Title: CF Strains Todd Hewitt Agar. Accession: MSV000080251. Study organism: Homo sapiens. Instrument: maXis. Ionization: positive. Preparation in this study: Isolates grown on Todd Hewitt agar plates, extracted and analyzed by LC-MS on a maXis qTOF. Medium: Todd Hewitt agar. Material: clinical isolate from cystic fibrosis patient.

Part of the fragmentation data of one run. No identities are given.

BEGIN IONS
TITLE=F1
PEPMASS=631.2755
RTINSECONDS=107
85.034 18
130.058 17
149.029 22
166.052 22
199.112 15
244.133 21
245.128 18
249.057 16
263.105 100
264.112 18
309.069 16
370.187 18
374.143 19
631.270 38
END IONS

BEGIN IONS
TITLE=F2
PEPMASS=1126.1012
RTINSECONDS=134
115.052 12
146.060 33
188.070 95
189.072 19
190.078 15
203.088 12
205.097 100
205.150 13
206.101 25
227.079 16
279.137 17
336.846 15
922.025 19
984.108 12
END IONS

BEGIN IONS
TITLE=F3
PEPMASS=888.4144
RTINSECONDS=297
199.108 21
227.100 25
247.132 23
333.167 18
344.180 49
345.181 37
439.285 21
454.236 18
473.278 27
530.291 18
638.287 22
638.354 18
725.402 18
888.409 100
END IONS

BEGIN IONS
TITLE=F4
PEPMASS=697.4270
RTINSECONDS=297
80.053 24
120.080 21
133.082 13
177.112 14
199.122 14
217.145 13
225.154 19
245.123 19
326.202 13
353.229 33
369.191 18
376.224 18
473.274 100
474.281 22
END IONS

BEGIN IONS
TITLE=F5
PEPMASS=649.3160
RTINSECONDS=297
116.072 51
133.087 85
146.090 54
229.158 58
230.110 52
244.133 69
334.181 51
390.213 58
430.236 60
435.771 53
483.698 66
633.810 66
647.303 67
649.317 100
END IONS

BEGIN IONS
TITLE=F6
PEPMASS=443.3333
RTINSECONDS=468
104.040 13
108.856 11
109.101 11
137.039 15
168.977 12
185.029 14
188.081 12
221.192 12
251.156 14
341.323 17
432.139 14
441.237 13
441.362 14
443.333 100
END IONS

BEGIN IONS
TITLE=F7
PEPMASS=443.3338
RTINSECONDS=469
86.112 14
135.022 17
176.065 11
251.074 12
260.115 12
283.259 18
285.176 12
300.063 14
331.211 13
340.316 12
351.150 12
376.167 12
399.235 13
443.333 100
END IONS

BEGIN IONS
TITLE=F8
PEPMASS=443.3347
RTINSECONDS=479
107.090 15
157.115 16
195.979 15
202.048 11
233.013 11
249.998 12
273.036 15
301.177 15
310.785 12
340.311 14
383.272 14
387.280 12
426.193 11
443.335 100
END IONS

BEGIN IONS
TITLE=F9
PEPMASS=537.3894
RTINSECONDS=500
225.153 11
239.924 11
255.046 11
256.228 14
307.109 17
324.920 14
363.170 25
364.177 23
385.156 13
441.053 13
441.214 16
497.275 100
497.346 12
515.306 11
END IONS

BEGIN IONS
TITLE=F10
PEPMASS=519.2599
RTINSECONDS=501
100.073 10
134.120 10
237.056 12
251.048 16
282.020 9
307.107 18
343.220 11
349.198 11
363.170 29
365.177 9
419.231 12
508.917 10
514.533 9
519.259 100
END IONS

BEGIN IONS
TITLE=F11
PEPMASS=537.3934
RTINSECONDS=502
203.150 11
224.099 11
282.276 11
291.173 12
302.976 11
363.172 13
364.174 20
420.230 13
441.215 13
442.211 22
497.281 100
497.339 13
498.275 46
499.291 15
END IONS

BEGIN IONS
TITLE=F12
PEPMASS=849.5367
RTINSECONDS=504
135.001 7
183.125 8
203.125 6
299.255 7
387.287 6
416.981 6
459.256 6
519.261 100
519.352 11
520.268 25
520.408 7
521.268 7
523.287 6
685.418 9
END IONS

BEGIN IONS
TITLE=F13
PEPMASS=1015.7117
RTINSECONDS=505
249.743 13
289.930 10
300.050 11
316.657 10
332.160 10
353.270 13
520.266 16
545.426 10
657.086 10
685.433 100
686.438 51
686.495 18
687.445 20
688.457 11
END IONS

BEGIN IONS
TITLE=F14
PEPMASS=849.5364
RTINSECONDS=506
84.080 13
161.013 13
165.916 14
188.957 14
208.960 14
233.173 14
350.261 13
353.261 46
374.230 13
519.264 100
520.266 33
520.326 17
520.979 14
577.524 13
END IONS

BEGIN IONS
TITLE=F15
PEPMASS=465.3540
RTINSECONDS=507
102.091 9
115.084 9
132.098 9
137.067 9
138.987 9
161.087 11
177.101 9
180.120 11
196.190 8
312.296 10
341.095 8
353.224 13
368.351 13
465.353 100
END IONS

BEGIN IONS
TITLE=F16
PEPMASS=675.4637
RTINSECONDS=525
109.103 9
116.078 9
118.091 9
169.096 10
283.270 22
284.268 12
285.265 15
325.272 20
350.211 40
529.206 9
551.352 10
552.010 9
569.289 10
675.464 100
END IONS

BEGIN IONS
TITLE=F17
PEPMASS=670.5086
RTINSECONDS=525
97.102 11
120.964 10
133.092 8
177.112 8
221.130 15
247.011 9
260.911 11
276.231 10
283.263 100
284.264 26
293.270 11
341.180 8
538.793 11
651.056 8
END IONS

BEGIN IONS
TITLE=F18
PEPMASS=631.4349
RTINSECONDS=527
117.095 6
137.139 5
176.071 6
198.043 5
284.264 5
301.080 7
318.918 5
331.019 6
333.240 5
357.219 5
367.154 6
381.301 5
629.418 6
631.437 100
END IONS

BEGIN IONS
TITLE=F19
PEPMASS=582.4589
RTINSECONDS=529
99.926 12
139.076 10
142.091 10
144.987 11
184.889 14
198.066 11
283.263 100
283.302 11
284.265 41
311.275 14
439.378 12
457.315 12
488.264 11
494.151 12
END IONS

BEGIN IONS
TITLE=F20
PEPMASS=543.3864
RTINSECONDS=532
103.056 6
119.083 6
135.004 6
135.080 6
141.939 8
157.067 6
195.011 7
256.259 7
283.268 6
311.311 6
416.019 6
533.197 7
540.535 6
543.386 100
END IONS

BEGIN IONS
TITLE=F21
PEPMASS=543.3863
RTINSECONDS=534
79.883 8
184.897 8
185.885 8
256.268 10
283.283 11
284.268 19
286.272 11
293.148 8
311.294 17
412.293 10
430.203 10
445.368 10
541.378 8
543.387 100
END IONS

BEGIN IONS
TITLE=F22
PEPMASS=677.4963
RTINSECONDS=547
117.088 14
204.152 16
265.250 14
297.260 16
325.273 39
326.278 32
378.016 13
552.323 13
577.514 15
607.392 45
608.389 29
663.450 100
664.458 51
677.503 13
END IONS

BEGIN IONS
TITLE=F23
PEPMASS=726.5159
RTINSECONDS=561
117.090 12
186.122 6
217.142 4
233.171 6
244.161 4
302.204 4
539.402 6
551.566 4
685.435 100
686.440 43
686.644 4
687.442 9
688.431 7
720.378 4
END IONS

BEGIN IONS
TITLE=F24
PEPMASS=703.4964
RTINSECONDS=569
184.072 21
311.299 16
312.296 11
313.303 10
325.274 22
326.276 8
517.489 10
551.327 10
577.522 12
607.396 10
642.427 9
701.410 9
701.488 12
703.496 100
END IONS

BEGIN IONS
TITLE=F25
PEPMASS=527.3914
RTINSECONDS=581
89.059 12
102.065 13
115.035 14
162.052 13
171.097 13
188.097 14
193.156 12
197.113 15
229.159 13
266.087 13
318.087 14
386.074 15
525.337 18
527.393 100
END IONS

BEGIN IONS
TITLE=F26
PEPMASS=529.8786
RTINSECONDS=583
133.084 22
144.083 13
155.103 13
166.091 14
167.137 13
190.118 18
221.139 13
223.124 14
334.991 12
367.329 13
402.930 12
459.260 16
526.289 15
527.391 100
END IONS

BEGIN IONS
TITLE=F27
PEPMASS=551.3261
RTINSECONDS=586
119.081 8
121.104 9
141.052 8
184.892 7
207.758 7
258.298 7
277.223 8
296.281 7
311.331 7
312.135 8
479.236 7
549.310 7
549.437 7
551.326 100
END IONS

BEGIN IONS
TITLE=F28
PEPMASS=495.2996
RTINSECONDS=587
117.072 13
117.089 14
123.039 12
157.142 11
187.858 12
189.165 13
230.081 15
307.213 12
331.171 12
363.165 13
442.763 13
477.340 11
493.484 13
495.300 100
END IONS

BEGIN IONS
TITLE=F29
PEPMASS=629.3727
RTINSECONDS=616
87.044 9
119.085 8
181.159 8
184.891 9
190.900 9
198.138 8
208.211 9
227.019 8
242.143 8
423.153 9
472.791 9
501.237 8
529.526 9
629.374 100
END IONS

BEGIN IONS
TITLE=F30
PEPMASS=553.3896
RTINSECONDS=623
162.110 9
175.031 9
206.891 9
219.086 9
249.115 9
253.233 10
268.261 10
283.290 9
505.260 10
550.626 39
551.375 23
551.411 13
551.628 14
553.388 100
END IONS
